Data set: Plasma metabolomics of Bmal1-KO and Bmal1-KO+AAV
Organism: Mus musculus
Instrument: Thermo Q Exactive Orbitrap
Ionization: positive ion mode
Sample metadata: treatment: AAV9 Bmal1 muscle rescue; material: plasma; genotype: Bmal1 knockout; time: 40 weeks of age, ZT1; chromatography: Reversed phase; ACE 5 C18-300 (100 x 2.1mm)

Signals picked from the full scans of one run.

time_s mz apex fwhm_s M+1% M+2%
51 218.989 2.9e6 3 - -
51 199.047 1.5e6 3 8 -
52 181.033 1.4e7 2 5 -
52 159.051 6.8e6 2 5 -
52 116.046 2.0e6 3 3 -
52 161.092 1.4e7 2 6 -
52 183.073 1.4e6 3 8 -
52 221.185 3.7e7 2 11 1
52 247.042 1.2e6 3 9 -
52 162.076 1.2e6 5 - -
53 104.107 1.1e8 3 6 -
53 187.057 3.9e7 2 7 1
53 203.031 7.0e6 3 8 -
53 263.086 6.8e6 5 - -
53 285.068 1.9e6 4 11 -
53 301.042 1.6e6 4 10 8
53 243.183 1.9e6 2 11 35
53 129.054 3.4e6 3 7 -
53 80.948 1.1e6 4 - -
54 116.071 2.9e8 3 6 -
55 70.066 4.3e6 2 6 -
55 138.052 3.3e6 2 5 -
55 154.026 1.6e6 2 8 -
55 197.089 1.3e6 2 - -
55 213.063 3.2e6 2 7 7
56 273.047 1.1e6 2 9 6
56 277.019 3.0e6 1 8 5
56 129.066 2.0e6 3 6 -
56 261.045 1.7e6 1 - -
56 292.992 1.1e6 1 10 13
56 241.079 1.1e6 2 8 -
56 141.958 2.3e6 2 - -
56 493.093 1.3e6 2 22 -
56 477.119 1.2e6 1 17 -
57 239.063 3.3e7 2 8 1
57 255.037 4.3e7 2 8 7
57 219.097 2.4e7 3 8 1
57 455.137 1.1e7 2 19 4
57 175.107 8.5e6 6 10 -
57 471.111 3.7e6 2 20 10
57 249.155 3.6e6 3 10 -
57 170.032 2.5e6 2 - -
57 263.145 4.3e6 2 8 -
57 154.058 1.3e6 2 - -
57 137.071 1.3e6 2 - -
57 171.076 5.9e6 3 7 -
57 143.081 3.9e6 3 - -
58 217.081 8.9e8 3 9 1
58 132.076 4.7e8 2 4 -
58 189.086 6.1e7 3 7 -
58 433.155 4.6e7 2 18 3
58 135.095 2.6e7 2 4 -
58 199.071 5.6e6 3 8 -
58 133.074 5.0e6 2 3 -
58 159.076 3.1e6 3 - -
58 151.144 3.1e6 2 - -
58 207.145 3.0e6 2 - -
58 193.154 2.4e6 2 9 -
58 162.076 2.3e6 2 - -
58 562.083 2.1e6 2 32 -
58 141.065 1.9e6 2 9 -
58 215.066 1.6e6 2 - -
58 148.096 1.4e6 3 - -
58 533.129 1.2e6 2 - -
58 76.076 4.9e6 2 - -
58 102.055 2.8e6 5 5 -
58 228.097 4.5e6 2 12 -
58 191.102 4.5e6 2 10 -
58 286.103 3.2e6 3 20 -
58 316.082 3.0e6 9 23 -
59 131.081 1.2e6 11 - -
59 315.079 2.6e7 8 - -
59 330.140 1.4e6 2 - -
59 227.125 1.3e6 1 - -
59 114.066 3.7e7 2 6 -
60 235.092 3.0e7 7 9 -
60 138.055 2.0e7 3 8 -
60 160.060 1.1e7 6 - -
60 293.097 6.9e8 6 11 2
60 331.053 1.5e7 7 11 7
60 162.112 1.8e8 3 8 1
61 173.092 3.1e7 3 8 -
61 247.092 3.9e6 5 10 -
61 145.097 3.9e6 3 7 -
62 157.060 3.1e6 2 7 -
62 127.050 1.3e6 2 - -
62 249.107 1.6e7 3 - -
63 254.076 1.8e6 3 - -
63 250.111 1.6e6 3 - -
63 130.050 2.8e6 3 - -
63 175.107 8.3e7 3 7 1
63 196.060 2.6e6 3 10 -
64 173.128 1.3e6 3 11 -
65 177.086 5.1e6 12 - -
65 187.071 1.8e6 11 - -
65 203.150 2.9e6 2 10 -
65 157.133 2.1e6 2 9 -
66 187.107 4.7e6 3 9 -
66 144.102 4.3e7 3 7 -
66 148.096 1.3e6 3 6 -
67 287.196 2.8e6 2 14 -
68 157.010 1.3e6 2 5 -
68 159.969 1.6e6 5 - -
69 213.123 1.5e6 3 10 -
69 162.039 3.9e6 2 6 1
69 184.021 3.6e6 3 6 -
69 215.066 3.5e6 3 - -
69 418.155 1.4e6 5 21 -
69 242.113 1.2e7 2 11 -
69 134.045 5.7e6 3 4 1
69 144.029 2.6e6 3 5 -
69 88.040 1.9e6 3 4 -
70 198.087 3.0e6 2 10 -
70 174.087 1.6e6 3 - -
70 334.160 1.1e6 3 - -
70 299.134 1.8e6 2 16 -
71 118.086 6.9e8 3 6 -
71 72.081 7.2e7 3 5 -
71 186.105 1.5e6 2 - -
71 252.077 1.4e6 2 12 -
71 230.095 4.9e7 2 10 4
71 140.068 3.6e6 3 8 -
71 268.051 2.3e6 3 10 12
71 119.083 2.1e6 3 - -
71 459.183 2.1e6 2 19 13
72 141.958 4.0e6 1 - -
72 159.969 1.3e6 2 - -
73 189.123 9.5e6 2 9 -
74 387.150 1.9e6 3 17 3
75 171.076 1.3e6 2 8 -
77 205.118 5.2e7 2 9 1
77 231.097 2.5e6 2 10 -
77 173.128 1.4e6 5 9 -
77 118.050 2.9e6 3 5 -
77 288.118 1.2e6 3 12 -
77 148.096 1.3e7 2 6 1
77 155.028 2.0e6 5 12 -
77 76.040 1.4e6 3 - -
77 140.032 2.2e6 3 3 -
77 91.039 1.6e6 3 4 -
77 113.021 1.2e6 2 - -
78 128.023 2.8e6 6 - -
78 205.028 2.7e6 6 8 2
79 233.981 1.4e6 5 - -
80 119.018 3.7e6 6 2 -
80 130.086 2.5e7 4 7 -
80 133.060 2.1e6 3 5 -
80 152.070 1.3e6 3 8 -
80 115.050 1.5e6 3 - -
80 230.149 3.2e6 2 10 -
81 219.097 1.1e6 3 9 -
81 280.138 3.7e6 3 12 2
82 132.102 1.5e6 2 6 -
83 95.016 1.1e6 3 - -
83 141.066 2.5e6 3 7 -
83 124.039 1.1e6 3 6 -
84 146.117 1.5e7 3 7 -
84 134.045 1.3e6 4 5 -
85 130.086 9.3e6 3 7 -
85 189.123 3.2e6 4 8 -
85 133.059 2.1e6 3 - -
85 148.042 1.0e7 5 6 5
85 265.111 4.1e6 3 12 4
86 115.050 3.4e6 3 9 -
86 244.128 1.5e6 3 10 -
87 259.092 3.0e6 3 11 -
87 185.055 1.5e6 3 9 -
89 231.097 2.3e6 3 10 -
89 173.055 2.0e7 3 7 1
90 367.085 5.6e6 3 13 2
90 195.037 7.2e6 4 7 -
90 322.106 1.1e7 2 12 4
90 211.011 3.3e6 3 - -
90 133.032 6.2e7 3 5 4
90 113.035 7.6e6 3 4 -
90 102.055 2.5e6 3 5 -
91 150.058 3.5e8 3 5 5
91 104.053 2.4e7 3 4 5
91 172.040 3.4e6 3 - -
91 152.070 1.3e6 4 12 -
93 213.027 1.6e6 4 7 7
93 129.066 1.1e6 5 - -
94 197.053 4.9e6 5 6 1
94 175.071 7.2e6 4 7 -
94 147.076 3.5e6 4 - -
94 157.060 2.2e6 4 7 -
95 245.076 3.6e6 3 10 1
95 229.118 1.9e6 3 12 -
103 146.092 3.9e6 3 6 -
103 139.050 1.3e6 3 7 4
104 123.055 2.7e7 3 7 -
104 112.051 6.2e6 3 4 23
104 244.092 5.6e6 3 10 2
105 189.123 4.0e6 4 8 1
107 213.123 1.4e6 4 11 -
108 86.097 2.4e6 4 5 -
110 118.050 7.4e6 4 5 1
110 140.032 2.4e6 4 5 -
110 90.055 1.6e6 4 3 -
110 151.047 1.3e6 3 5 -
116 140.068 1.8e6 6 5 -
117 130.050 1.6e7 3 5 1
117 231.083 3.6e6 3 - -
117 152.031 1.5e6 3 6 -
118 200.139 1.8e6 3 9 -
119 169.035 5.6e7 3 5 1
119 185.030 2.5e6 3 6 -
120 118.050 6.9e6 3 4 1
120 140.032 4.4e6 3 4 -
120 90.055 2.3e6 3 4 -
121 79.018 1.2e6 67 - -
121 168.065 3.1e6 4 9 -
121 150.054 1.2e6 3 10 -
122 185.055 2.2e6 12 - -
122 203.066 1.8e6 12 8 -
123 230.149 1.3e6 4 11 -
126 139.050 2.2e6 3 7 -
132 159.969 1.2e6 45 3 -
134 231.060 3.0e6 5 8 1
137 133.033 3.8e6 3 1 -
137 149.018 2.4e6 4 4 -
137 262.012 1.4e6 3 - -
137 233.059 1.2e6 3 10 -
137 127.036 1.4e7 3 4 1
137 105.055 3.1e6 3 5 -
137 176.051 2.5e6 3 14 -
137 87.044 2.6e7 3 5 -
137 230.149 1.7e6 3 10 -
139 176.065 1.2e6 3 - -
140 154.083 1.2e7 4 7 -
140 132.102 6.0e8 4 7 -
140 86.097 9.4e7 4 5 -
140 133.099 2.1e6 4 - -
141 250.079 2.0e6 4 11 -
141 134.105 2.0e6 5 7 -
141 112.051 2.5e6 4 4 2
144 154.047 1.4e6 4 6 -
145 105.049 1.3e6 3 4 -
148 101.024 4.9e6 4 4 1
151 127.036 2.8e6 4 4 -
154 160.133 4.3e6 5 8 -
154 159.076 2.6e6 4 6 -
154 131.082 1.2e6 4 - -
155 204.097 1.4e6 3 7 -
155 187.071 4.4e7 4 8 1
155 373.134 1.7e6 3 19 3
155 169.060 3.7e6 4 - -
155 113.071 1.3e6 4 9 -
156 209.053 1.2e7 5 - -
156 141.065 1.7e6 4 - -
156 395.116 2.3e6 4 15 -
156 142.164 5.1e7 2 7 1
156 96.159 4.2e6 2 6 -
156 141.158 5.7e6 3 - -
157 318.165 5.7e6 3 15 3
157 225.026 1.7e6 4 11 -
158 132.102 8.0e8 6 7 -
158 86.097 1.1e8 6 6 -
158 91.113 2.5e6 6 - -
158 133.099 2.7e6 6 - -
158 140.068 2.5e6 7 - -
158 138.122 1.9e7 6 - -
159 134.105 2.8e6 7 6 -
159 154.083 1.1e7 5 7 -
171 187.071 2.9e6 4 7 1
172 294.154 1.2e6 5 - -
182 113.035 4.1e6 4 4 4
182 245.076 1.1e6 4 10 2
182 267.058 1.3e6 4 9 2
183 160.133 1.0e7 7 8 -
185 288.154 1.5e6 5 13 2
191 294.154 1.4e6 6 13 2
214 107.049 1.1e6 283 10 -
214 171.074 2.0e6 5 - -
214 147.044 1.8e6 5 - -
214 182.081 2.1e8 5 10 -
214 165.054 3.7e7 5 10 1
214 136.075 1.9e7 5 8 -
214 188.101 1.4e7 5 3 -
214 204.062 9.6e6 4 10 -
214 123.044 4.3e6 5 8 -
214 220.036 1.5e6 4 - -
214 119.049 2.5e6 5 - -
215 184.086 1.7e6 5 - -
215 142.096 1.1e6 5 - -
216 141.958 2.1e6 215 - -
216 79.018 1.2e6 221 - -
217 140.068 2.3e6 16 - -
217 158.961 1.8e6 237 - -
236 159.969 1.2e6 194 - -
279 204.123 4.8e7 9 10 -
317 153.065 2.4e6 7 8 -
331 371.100 1.3e7 119 35 21
337 175.047 2.5e6 10 - -
337 153.066 2.2e6 9 - -
343 88.024 1.2e6 161 - -
358 229.154 1.7e6 4 11 -
363 247.128 1.1e6 3 10 -
378 279.100 1.4e6 3 11 4
379 90.526 1.9e6 33 - -
379 83.061 1.2e6 2 - -
379 83.061 1.5e6 2 - -
380 171.102 1.8e6 3 - -
380 172.106 5.0e7 3 3 -
380 188.067 1.2e7 3 10 -
380 126.101 1.0e7 3 2 -
380 90.526 1.6e6 1 - -
380 166.086 6.4e8 3 10 1
380 120.081 1.7e8 3 9 -
380 149.059 8.4e6 3 9 -
380 131.049 4.5e6 3 9 -
380 103.054 3.2e6 3 10 -
380 167.084 2.4e6 3 - -
380 107.049 1.5e6 3 - -
381 267.133 2.1e6 2 14 -
394 209.091 4.6e6 3 11 -
394 156.042 7.4e6 1 5 7
394 203.052 7.2e6 1 - -
394 132.102 5.4e6 1 - -
394 140.068 3.9e6 1 6 -
394 217.081 1.6e6 1 - -
394 116.071 1.4e6 1 - -
401 245.149 1.2e6 2 12 -
402 127.050 3.4e6 2 5 -
402 220.117 1.0e7 2 10 1
402 242.099 1.6e6 2 - -
403 218.138 7.1e6 2 11 -
403 166.050 1.9e6 2 9 -
413 256.128 1.4e6 4 11 1
416 160.075 2.9e6 2 10 -
416 177.102 1.6e6 2 10 -
418 154.050 1.5e6 3 8 -
429 160.096 2.3e6 3 7 -
431 219.043 1.2e7 3 8 4
431 241.025 2.2e6 2 7 4
431 297.144 1.7e6 2 15 2
432 114.091 4.7e6 3 7 -
447 299.086 1.5e6 2 13 2
450 261.144 6.3e6 2 12 1
454 232.154 6.3e6 2 12 1
454 175.053 4.9e6 2 6 4
459 132.044 2.2e6 3 8 -
464 195.076 1.2e6 2 10 -
465 177.999 1.5e6 3 5 9
465 90.526 2.0e6 87 - -
465 156.042 1.2e6 4 - -
467 246.071 1.9e6 3 15 9
467 230.097 6.9e6 3 13 -
468 208.115 3.2e8 2 15 1
468 191.089 1.4e8 2 13 1
468 118.086 5.6e6 5 6 -
468 207.109 3.7e6 2 - -
468 162.110 3.2e6 2 10 -
468 147.066 2.8e6 2 4 -
468 144.080 2.2e6 2 16 -
468 190.083 1.8e6 2 - -
468 119.071 1.7e6 2 5 -
468 134.093 1.4e6 2 6 -
468 117.057 1.4e6 2 - -
468 147.099 1.3e6 2 11 -
468 228.082 1.1e6 3 - -
468 205.097 4.3e8 2 12 -
468 188.070 2.0e8 2 12 1
468 412.205 5.1e6 2 33 6
468 118.065 2.9e6 2 - -
468 130.065 2.7e6 3 - -
468 415.223 2.0e6 2 31 -
468 132.081 1.8e6 2 - -
468 132.077 1.3e6 3 - -
468 146.060 4.5e6 2 - -
468 409.186 3.7e6 2 28 7
468 227.078 9.4e6 3 - -
468 159.091 4.6e6 2 12 -
468 207.102 2.4e6 2 - -
468 231.170 1.2e6 2 - -
469 83.061 2.8e6 5 - -
469 243.052 2.9e6 4 - -
470 140.068 1.8e6 19 7 -
473 156.042 1.5e6 5 5 7
476 125.023 1.6e6 2 7 -
476 295.128 2.8e6 3 15 2
478 130.159 1.5e6 4 9 -
483 338.086 7.9e6 2 17 3
483 379.202 2.9e6 4 45 -
484 198.106 4.1e7 2 8 1
485 99.531 1.4e6 225 - -
488 180.065 1.8e7 3 10 1
488 105.034 7.6e6 3 8 -
488 202.047 1.3e6 2 10 -
489 160.133 6.2e6 3 9 -
489 114.128 1.3e6 3 9 -
491 176.037 1.8e6 3 6 4
494 255.097 1.5e6 3 12 2
494 134.060 1.8e6 4 8 -
497 246.169 1.7e6 2 13 1
497 261.086 1.2e6 2 15 1
497 220.115 2.2e6 2 15 -
497 217.097 3.7e6 2 16 1
497 340.102 3.1e6 2 17 3
507 174.112 4.7e6 3 9 1
